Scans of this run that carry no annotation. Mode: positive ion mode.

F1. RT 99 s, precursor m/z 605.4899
++++ (above 60% of base peak):
170.958; 545.491
+++ (25-60%):
152.947; 575.489
++ (5-25%):
104.025; 137.922; 155.934; 156.939; 168.965; 173.945; 188.971; 247.932; 248.917; 321.933; 339.947; 431.976; 545.007; 545.990; 555.492; 567.016; 567.480; 575.294

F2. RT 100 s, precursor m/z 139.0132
++++ (above 60% of base peak):
97.007
+++ (25-60%):
78.995
++ (5-25%):
80.993; 86.992; 88.989; 92.980; 95.979; 99.002; 104.013; 106.980; 109.971; 118.017; 120.023; 122.973; 123.975; 125.958
+ (below 5%):
90.982; 95.999; 96.015; 116.954; 120.992; 134.980

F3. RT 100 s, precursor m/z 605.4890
++++ (above 60% of base peak):
170.958; 545.488
+++ (25-60%):
152.948
++ (5-25%):
122.943; 137.926; 150.952; 154.945; 155.934; 168.962; 171.956; 188.970; 247.936; 250.911; 321.932; 409.899; 545.983; 546.990; 555.496; 565.960; 566.492; 566.980; 575.490

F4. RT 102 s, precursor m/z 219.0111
++++ (above 60% of base peak):
159.007
+++ (25-60%):
134.956; 143.983
++ (5-25%):
99.005; 120.992; 125.972; 140.998; 145.987; 152.969; 158.953; 163.990; 168.962; 196.960; 219.008
+ (below 5%):
71.929; 79.019; 102.931; 107.945; 108.989; 124.936; 161.028; 161.995

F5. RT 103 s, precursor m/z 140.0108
++++ (above 60% of base peak):
97.010
+++ (25-60%):
78.997
++ (5-25%):
77.977; 79.024; 96.006; 99.004; 110.986; 116.969; 125.005; 126.952; 136.952

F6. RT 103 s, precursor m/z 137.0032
++++ (above 60% of base peak):
86.004; 86.993; 95.009; 95.999; 104.014
++ (5-25%):
70.956; 76.997; 77.986; 78.980; 79.021; 83.989; 87.928; 92.105; 96.855; 97.007; 102.953; 108.008; 116.923; 116.992; 118.919; 119.916; 120.963

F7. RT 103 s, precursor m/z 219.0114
++++ (above 60% of base peak):
159.007
+++ (25-60%):
143.985
++ (5-25%):
79.018; 99.005; 119.938; 122.990; 134.957; 145.982; 152.965; 161.997
+ (below 5%):
79.058; 97.005; 106.973; 125.976; 144.969; 146.126; 150.950; 157.008; 158.953; 161.013; 166.933; 201.006

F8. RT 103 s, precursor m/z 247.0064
++++ (above 60% of base peak):
159.008; 187.002
+++ (25-60%):
143.014; 143.984; 153.895; 168.919; 168.994; 171.907; 186.928
++ (5-25%):
90.905; 97.009; 108.915; 118.905; 125.003; 126.923; 140.999; 189.915; 204.936
+ (below 5%):
79.022; 142.990; 166.996; 185.004

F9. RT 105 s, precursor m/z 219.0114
++++ (above 60% of base peak):
159.008
+++ (25-60%):
143.984
++ (5-25%):
79.022; 108.961; 115.995; 134.958; 141.004; 143.930; 158.955; 219.011
+ (below 5%):
86.005; 90.949; 90.971; 97.006; 104.966; 133.910; 143.902; 144.986; 161.993; 163.054; 180.024; 201.001

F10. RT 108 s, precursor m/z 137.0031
++++ (above 60% of base peak):
95.009; 95.999
+++ (25-60%):
86.004; 86.993; 104.016
++ (5-25%):
74.974; 77.987; 78.992; 87.062; 88.001; 97.007; 107.002; 109.986; 116.006
+ (below 5%):
125.012

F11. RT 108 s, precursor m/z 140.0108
++++ (above 60% of base peak):
97.007
+++ (25-60%):
79.021; 99.005; 108.998; 122.950; 124.967
++ (5-25%):
80.029; 90.969; 90.986; 91.984; 110.007; 118.016; 122.985; 124.999

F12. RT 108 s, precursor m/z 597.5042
++++ (above 60% of base peak):
528.495
+++ (25-60%):
528.999
++ (5-25%):
136.976; 154.989; 170.955; 172.994; 247.930; 442.503; 472.494; 507.500; 519.489; 519.719; 528.431; 529.502; 537.503; 537.988; 565.960
+ (below 5%):
152.952; 342.878; 404.495; 453.828; 480.397

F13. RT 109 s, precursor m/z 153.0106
++++ (above 60% of base peak):
97.008
+++ (25-60%):
78.997; 123.009; 140.978; 141.989
++ (5-25%):
74.930; 88.997; 90.949; 90.977; 101.058; 104.997; 108.949; 108.991; 109.012; 110.019; 115.022; 118.017; 127.001; 141.017
+ (below 5%):
79.022; 123.978; 124.984

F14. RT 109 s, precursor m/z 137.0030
++++ (above 60% of base peak):
95.010
+++ (25-60%):
86.992
++ (5-25%):
72.993; 77.990; 86.003; 95.998; 104.015; 116.003; 125.010
+ (below 5%):
74.011; 78.994; 87.117; 97.004; 99.005; 102.952; 103.998; 108.012; 118.949; 118.992; 129.005; 133.975

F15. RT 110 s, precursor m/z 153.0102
++++ (above 60% of base peak):
97.009
+++ (25-60%):
78.996; 101.013; 123.008; 141.018
++ (5-25%):
79.024; 87.904; 88.992; 90.952; 104.957; 104.993; 106.979; 109.000; 109.014; 110.022; 110.929; 125.012; 139.001; 140.978; 141.989; 142.969; 143.967

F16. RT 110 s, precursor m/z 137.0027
++++ (above 60% of base peak):
95.010; 104.015
+++ (25-60%):
86.004; 86.992; 95.998
++ (5-25%):
72.975; 76.987; 77.989; 85.981; 87.926; 90.997; 97.010; 99.007; 102.000; 107.022; 116.007; 125.010
+ (below 5%):
79.021; 98.012; 108.011; 118.952; 120.957

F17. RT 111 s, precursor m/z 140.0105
++++ (above 60% of base peak):
97.009; 99.005
++ (5-25%):
78.997; 80.974; 81.002; 87.086; 88.993; 101.992; 106.991; 110.008; 118.993; 119.014; 122.967; 125.971; 137.949
+ (below 5%):
127.953

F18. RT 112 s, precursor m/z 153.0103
++++ (above 60% of base peak):
97.008
+++ (25-60%):
78.996; 123.008; 140.981
++ (5-25%):
79.020; 80.004; 90.980; 91.001; 100.999; 101.015; 104.965; 104.996; 110.018; 115.018; 122.967; 139.005; 141.020; 141.988
+ (below 5%):
72.936; 120.020; 120.992; 125.002

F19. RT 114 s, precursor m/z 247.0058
++++ (above 60% of base peak):
159.007; 186.929
+++ (25-60%):
125.000; 140.997; 143.013; 153.895; 168.916; 168.993; 171.905; 187.002
++ (5-25%):
90.904; 99.005; 123.006; 124.087; 125.973; 141.982; 143.983; 166.998; 169.920; 174.821; 189.915; 204.939

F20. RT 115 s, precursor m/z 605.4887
++++ (above 60% of base peak):
170.959; 545.490
+++ (25-60%):
152.947; 545.983
++ (5-25%):
123.992; 137.920; 155.934; 168.964; 173.949; 188.971; 247.932; 266.928; 319.936; 321.932; 330.964; 489.472; 536.480; 546.487; 557.012; 566.493; 575.492
+ (below 5%):
250.914

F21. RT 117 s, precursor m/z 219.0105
++++ (above 60% of base peak):
159.008
+++ (25-60%):
143.985
++ (5-25%):
97.004; 99.001; 110.986; 122.987; 125.969; 134.959; 140.996; 143.929; 152.967; 158.953; 219.010
+ (below 5%):
78.986; 80.025; 107.960; 115.020; 116.011; 117.011; 141.072; 144.934; 160.011

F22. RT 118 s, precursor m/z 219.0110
++++ (above 60% of base peak):
159.008
+++ (25-60%):
143.984
++ (5-25%):
78.996; 79.020; 97.006; 122.987; 125.971; 140.997; 152.970; 200.997; 219.010
+ (below 5%):
104.979; 118.924; 121.911; 134.956; 145.080; 150.953; 160.115; 174.984; 176.871; 177.020; 178.953

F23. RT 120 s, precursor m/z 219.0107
++++ (above 60% of base peak):
159.007
+++ (25-60%):
140.997; 143.982
++ (5-25%):
97.010; 99.003; 125.973; 134.955; 143.932; 152.972; 157.015; 158.954; 161.007; 204.071; 219.011
+ (below 5%):
118.995; 140.976; 141.985; 142.962; 156.991; 159.118; 161.994; 206.918

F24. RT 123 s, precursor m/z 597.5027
++++ (above 60% of base peak):
528.498
+++ (25-60%):
519.494
++ (5-25%):
154.983; 170.957; 395.488; 442.482; 451.489; 472.489; 498.482; 507.495; 529.001; 529.497; 537.504; 545.961; 565.980
+ (below 5%):
95.009; 342.930; 404.499; 519.752; 528.431; 538.011; 566.961

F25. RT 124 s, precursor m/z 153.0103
++++ (above 60% of base peak):
78.996; 97.008
+++ (25-60%):
104.966; 110.019; 140.979
++ (5-25%):
74.930; 77.927; 95.031; 100.945; 101.015; 104.995; 108.959; 109.011; 114.009; 116.999; 118.018; 120.991; 122.966; 123.009; 132.961; 138.998; 141.016

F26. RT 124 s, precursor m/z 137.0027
++++ (above 60% of base peak):
86.992; 95.008; 95.998; 104.014
+++ (25-60%):
77.987; 86.005
++ (5-25%):
76.996; 78.012; 78.032; 78.995; 80.008; 87.928; 87.993; 95.962; 97.001; 107.988; 116.008; 120.972
+ (below 5%):
74.936; 88.992; 108.997; 125.013

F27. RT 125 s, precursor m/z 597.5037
++++ (above 60% of base peak):
528.496
+++ (25-60%):
519.496; 529.003
++ (5-25%):
95.014; 116.009; 136.974; 154.986; 172.997; 442.477; 472.486; 481.488; 507.502; 529.495; 537.452; 537.511; 565.976; 566.965
+ (below 5%):
265.939; 433.944; 451.992; 453.946; 541.483

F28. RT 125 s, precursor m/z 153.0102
++++ (above 60% of base peak):
97.008
++ (5-25%):
70.951; 71.932; 72.997; 78.997; 90.978; 92.951; 101.013; 104.994; 109.012; 110.018; 118.018; 122.968; 123.007; 132.015; 140.978; 141.016
+ (below 5%):
79.019; 90.947; 105.913; 126.922; 139.001

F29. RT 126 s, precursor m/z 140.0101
++++ (above 60% of base peak):
96.999; 110.008; 124.969
+++ (25-60%):
80.024; 87.995; 99.003; 116.966
++ (5-25%):
79.000; 117.012; 122.953

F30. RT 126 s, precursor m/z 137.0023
++++ (above 60% of base peak):
86.993; 95.009; 95.999
++ (5-25%):
76.995; 77.989; 86.003; 87.995; 100.984; 102.953; 104.013; 105.015; 116.005
+ (below 5%):
78.097; 83.935; 96.999; 108.008; 113.019; 115.984; 118.931; 118.994; 125.011; 134.980

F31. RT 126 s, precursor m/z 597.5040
++++ (above 60% of base peak):
528.499
++ (5-25%):
95.010; 395.487; 433.949; 451.496; 498.498; 507.501; 519.486; 528.995; 529.498; 537.508
+ (below 5%):
136.971; 154.984; 247.938; 339.939; 342.901; 442.480; 453.958; 526.923; 545.960; 563.966; 565.960

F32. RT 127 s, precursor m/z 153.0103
++++ (above 60% of base peak):
97.008
+++ (25-60%):
78.996; 104.993; 109.013; 122.968; 123.011; 141.018
++ (5-25%):
79.022; 90.928; 93.056; 101.015; 108.988; 110.017; 110.914; 115.024; 118.018; 120.961; 124.981; 136.987; 138.994; 140.982; 141.987

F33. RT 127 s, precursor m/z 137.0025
++++ (above 60% of base peak):
86.993; 95.009; 95.998
+++ (25-60%):
104.015
++ (5-25%):
77.883; 77.987; 78.016; 78.945; 86.005; 87.045; 87.997; 97.003; 116.005; 121.964; 125.010; 133.976
+ (below 5%):
90.023; 99.871; 100.936; 109.990; 116.996; 120.964

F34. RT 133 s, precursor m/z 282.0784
++++ (above 60% of base peak):
135.081
+++ (25-60%):
98.976; 105.070; 147.000; 186.057
++ (5-25%):
79.024; 79.042; 84.959; 91.053; 103.972; 116.987; 128.990; 139.018; 152.981; 159.000; 168.964; 177.020; 182.011; 231.018; 249.005; 249.027; 267.041

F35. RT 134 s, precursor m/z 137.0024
++++ (above 60% of base peak):
86.993; 95.008; 95.998; 104.014
+++ (25-60%):
77.987; 86.005
++ (5-25%):
76.996; 77.969; 78.989; 79.997; 80.014; 87.995; 91.091; 95.048; 97.003; 98.999; 99.027; 108.011; 108.958; 110.992; 116.007; 117.007

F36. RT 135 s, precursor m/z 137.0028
++++ (above 60% of base peak):
86.993; 95.009; 95.999
+++ (25-60%):
77.000; 77.988; 86.004; 104.014
++ (5-25%):
70.980; 72.009; 87.928; 87.999; 97.006; 101.998; 103.978; 105.002; 107.987; 109.987; 118.991; 120.002; 122.961; 125.007; 129.006

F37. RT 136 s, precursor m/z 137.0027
++++ (above 60% of base peak):
86.994; 95.010
+++ (25-60%):
77.986; 86.003; 95.999; 104.015
++ (5-25%):
87.996; 97.007; 100.983; 107.993; 116.007; 125.012
+ (below 5%):
78.015; 78.991; 87.922; 91.977; 102.954; 105.005; 106.012; 109.986; 116.998; 118.940

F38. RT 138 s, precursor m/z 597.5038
++++ (above 60% of base peak):
528.498
++ (5-25%):
136.975; 154.985; 170.956; 172.993; 395.487; 507.506; 519.488; 519.991; 528.996; 529.493; 537.503
+ (below 5%):
95.008; 150.966; 321.928; 442.495; 498.498; 499.412; 520.484; 538.018; 545.964; 565.969

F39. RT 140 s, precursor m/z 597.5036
++++ (above 60% of base peak):
528.500
+++ (25-60%):
519.495
++ (5-25%):
136.979; 154.985; 170.958; 172.995; 442.488; 451.498; 472.480; 498.491; 507.495; 519.987; 529.000; 537.493; 565.961
+ (below 5%):
321.940; 433.942; 442.708; 454.953; 460.493; 481.492; 508.011

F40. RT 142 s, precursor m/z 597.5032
++++ (above 60% of base peak):
528.496
+++ (25-60%):
519.495
++ (5-25%):
136.975; 154.987; 247.935; 395.488; 451.496; 452.017; 472.486; 498.497; 507.498; 508.005; 520.000; 529.001; 536.473; 545.958; 565.955; 565.984
+ (below 5%):
170.961; 173.002; 433.484; 489.508

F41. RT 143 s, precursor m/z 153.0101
++++ (above 60% of base peak):
78.997; 97.008
+++ (25-60%):
101.013; 104.993; 123.008; 141.015
++ (5-25%):
72.939; 76.965; 79.022; 80.001; 88.993; 90.946; 104.961; 106.992; 108.990; 110.021; 113.994; 118.015; 123.976; 124.987; 140.980; 141.986

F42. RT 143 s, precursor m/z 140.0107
++++ (above 60% of base peak):
97.008; 98.999
+++ (25-60%):
79.000; 80.992
++ (5-25%):
80.019; 87.995; 91.972; 92.990; 96.009; 107.947; 116.958; 117.017; 119.016; 124.999; 125.975; 127.948; 132.968

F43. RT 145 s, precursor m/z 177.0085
++++ (above 60% of base peak):
95.009
+++ (25-60%):
86.002; 96.004; 104.014
++ (5-25%):
76.999; 87.001; 87.997; 91.056; 98.989; 105.013; 107.998; 108.994; 116.005; 116.964; 117.005; 125.011; 126.011; 137.004; 146.009; 147.008
+ (below 5%):
70.950; 98.000

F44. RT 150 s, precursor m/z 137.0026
++++ (above 60% of base peak):
86.992; 95.010; 95.999
+++ (25-60%):
77.988; 104.014
++ (5-25%):
74.013; 77.940; 86.003; 87.927; 107.991; 114.145; 116.007; 125.010
+ (below 5%):
71.008; 76.997; 78.988; 86.078; 86.962; 87.994; 88.932; 100.982; 116.996

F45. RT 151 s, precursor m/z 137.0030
++++ (above 60% of base peak):
86.994; 95.010; 95.999
+++ (25-60%):
86.004; 104.014
++ (5-25%):
76.997; 77.989; 94.990; 97.004; 116.007
+ (below 5%):
71.003; 87.993; 94.043; 100.936; 102.002; 105.012; 107.997; 109.010; 109.987; 120.083; 120.961; 125.012

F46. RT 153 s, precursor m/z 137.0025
++++ (above 60% of base peak):
95.008; 95.999
+++ (25-60%):
77.989; 86.002; 86.993; 116.007
++ (5-25%):
86.943; 87.995; 103.008; 104.016; 106.994; 118.946; 118.996; 125.013
+ (below 5%):
72.939; 74.977; 86.024; 92.864; 97.004; 99.005; 102.953; 105.012

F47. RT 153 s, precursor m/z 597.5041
++++ (above 60% of base peak):
528.499
+++ (25-60%):
519.497
++ (5-25%):
79.020; 152.949; 154.988; 170.957; 172.998; 321.929; 451.495; 498.495; 507.502; 519.996; 528.989; 537.501; 545.955
+ (below 5%):
156.983; 299.931; 451.952; 501.392; 519.582; 528.721; 529.493

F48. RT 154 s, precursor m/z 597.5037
++++ (above 60% of base peak):
528.498
+++ (25-60%):
519.493
++ (5-25%):
95.013; 136.976; 154.987; 188.974; 193.962; 247.942; 395.479; 431.960; 451.501; 453.949; 454.929; 498.493; 507.507; 528.388; 529.009; 529.498; 537.508; 545.895; 545.958; 565.978

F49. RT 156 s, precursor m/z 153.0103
++++ (above 60% of base peak):
97.007
+++ (25-60%):
78.999; 90.947; 140.979
++ (5-25%):
70.945; 92.944; 93.059; 101.016; 104.995; 106.962; 109.015; 110.021; 111.024; 118.983; 123.012; 127.000; 141.015; 141.989
+ (below 5%):
100.931; 142.993

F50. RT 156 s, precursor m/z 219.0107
++++ (above 60% of base peak):
159.008
+++ (25-60%):
143.984
++ (5-25%):
97.008; 99.004; 126.977; 133.024; 140.996; 157.013; 158.957; 201.002; 219.013
+ (below 5%):
97.992; 113.950; 122.985; 130.981; 139.927; 141.941; 144.971; 152.941; 161.008; 189.161; 203.984

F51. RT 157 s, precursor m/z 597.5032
++++ (above 60% of base peak):
528.497
++ (5-25%):
95.014; 136.975; 154.987; 172.997; 245.939; 293.151; 433.928; 451.492; 454.947; 519.491; 519.973; 528.996; 529.500; 565.961
+ (below 5%):
170.959; 186.989; 247.929; 442.995; 472.488; 498.985; 537.495

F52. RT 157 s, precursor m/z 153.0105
++++ (above 60% of base peak):
97.007
+++ (25-60%):
78.996
++ (5-25%):
79.021; 88.954; 88.993; 90.944; 96.986; 101.016; 108.990; 120.938; 122.024; 126.996; 132.014; 134.980; 140.980; 141.017; 141.992
+ (below 5%):
74.932

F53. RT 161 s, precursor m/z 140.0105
++++ (above 60% of base peak):
97.008; 99.003
+++ (25-60%):
78.994; 80.994; 99.032
++ (5-25%):
79.990; 106.957; 124.968; 125.975; 126.982

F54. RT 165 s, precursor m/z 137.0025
++++ (above 60% of base peak):
95.010
+++ (25-60%):
86.993; 95.999; 104.015
++ (5-25%):
77.987; 86.003; 87.996; 97.004; 99.005; 116.005
+ (below 5%):
79.012; 80.016; 81.917; 87.933; 88.964; 90.950; 94.955; 102.952; 109.009; 111.999; 119.998; 125.010

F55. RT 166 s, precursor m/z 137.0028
++++ (above 60% of base peak):
86.994; 95.010; 95.999; 104.015
+++ (25-60%):
77.987; 86.004
++ (5-25%):
76.998; 78.014; 87.924; 87.997; 97.008; 106.009; 116.006
+ (below 5%):
71.006; 87.093; 90.002; 94.880; 106.948; 107.950; 107.985; 108.002; 125.008

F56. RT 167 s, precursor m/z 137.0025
++++ (above 60% of base peak):
86.994; 95.009; 95.999
+++ (25-60%):
86.003; 104.015
++ (5-25%):
76.999; 77.987; 97.004; 99.004; 109.987; 116.007
+ (below 5%):
71.007; 72.016; 78.016; 87.897; 87.991; 96.989; 108.963; 115.984; 116.980; 118.906; 125.009

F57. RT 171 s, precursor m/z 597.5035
++++ (above 60% of base peak):
528.499
+++ (25-60%):
519.501; 529.003
++ (5-25%):
136.977; 154.985; 201.170; 275.155; 395.444; 442.487; 451.497; 453.956; 472.502; 473.414; 498.497; 507.500; 519.986; 537.503; 565.968; 576.500
+ (below 5%):
173.001; 336.947; 563.979

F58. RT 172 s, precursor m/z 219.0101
++++ (above 60% of base peak):
143.983; 159.009
++ (5-25%):
97.008; 99.006; 100.893; 120.081; 120.986; 125.975; 134.956; 140.995; 143.012; 158.951; 159.120; 177.015; 219.009
+ (below 5%):
72.936; 73.044; 98.982; 110.989; 139.924; 143.932; 157.978

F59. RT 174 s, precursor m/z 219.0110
++++ (above 60% of base peak):
159.008
+++ (25-60%):
143.983
++ (5-25%):
72.926; 97.007; 125.973; 140.996; 145.977; 152.970; 163.990; 192.958
+ (below 5%):
88.995; 93.069; 99.002; 117.002; 124.939; 129.964; 131.911; 144.984; 158.953; 160.004; 161.005; 182.004

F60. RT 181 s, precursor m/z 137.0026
++++ (above 60% of base peak):
95.009; 96.000
+++ (25-60%):
86.003; 86.993; 104.015
++ (5-25%):
76.996; 77.988; 78.993; 87.998; 102.953; 116.007
+ (below 5%):
73.979; 74.980; 77.963; 78.021; 89.947; 95.046; 96.988; 98.002; 105.011; 107.990; 125.008

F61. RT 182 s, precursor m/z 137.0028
++++ (above 60% of base peak):
86.993; 95.009; 95.999
+++ (25-60%):
86.004; 104.014
++ (5-25%):
76.999; 77.988; 97.004; 116.006; 125.014
+ (below 5%):
78.016; 78.042; 81.006; 86.957; 87.929; 89.998; 100.989; 102.953; 107.003; 107.915; 107.992; 118.993

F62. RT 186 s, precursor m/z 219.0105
++++ (above 60% of base peak):
159.007
+++ (25-60%):
143.984
++ (5-25%):
134.955; 140.996; 143.933; 152.966; 158.109; 158.965; 177.021; 219.011
+ (below 5%):
78.996; 96.002; 97.027; 106.982; 118.080; 123.119; 132.094; 145.984; 146.993; 153.925; 182.017; 203.991

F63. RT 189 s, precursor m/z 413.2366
++++ (above 60% of base peak):
79.020
+++ (25-60%):
287.203
++ (5-25%):
79.052; 83.081; 93.075; 105.033; 111.043; 119.086; 123.112; 131.083; 133.067; 133.105; 134.110; 145.103; 161.118; 189.166; 205.119; 259.168; 274.930; 299.201; 300.205; 317.218

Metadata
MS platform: Maxis II HD Bruker q-TOF
Preparation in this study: Pooled natural product standards from 96-well plates; single LC method for both polarities; Maxis II HD Bruker q-TOF, positive ESI, data-dependent MS/MS.
Run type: standard
Data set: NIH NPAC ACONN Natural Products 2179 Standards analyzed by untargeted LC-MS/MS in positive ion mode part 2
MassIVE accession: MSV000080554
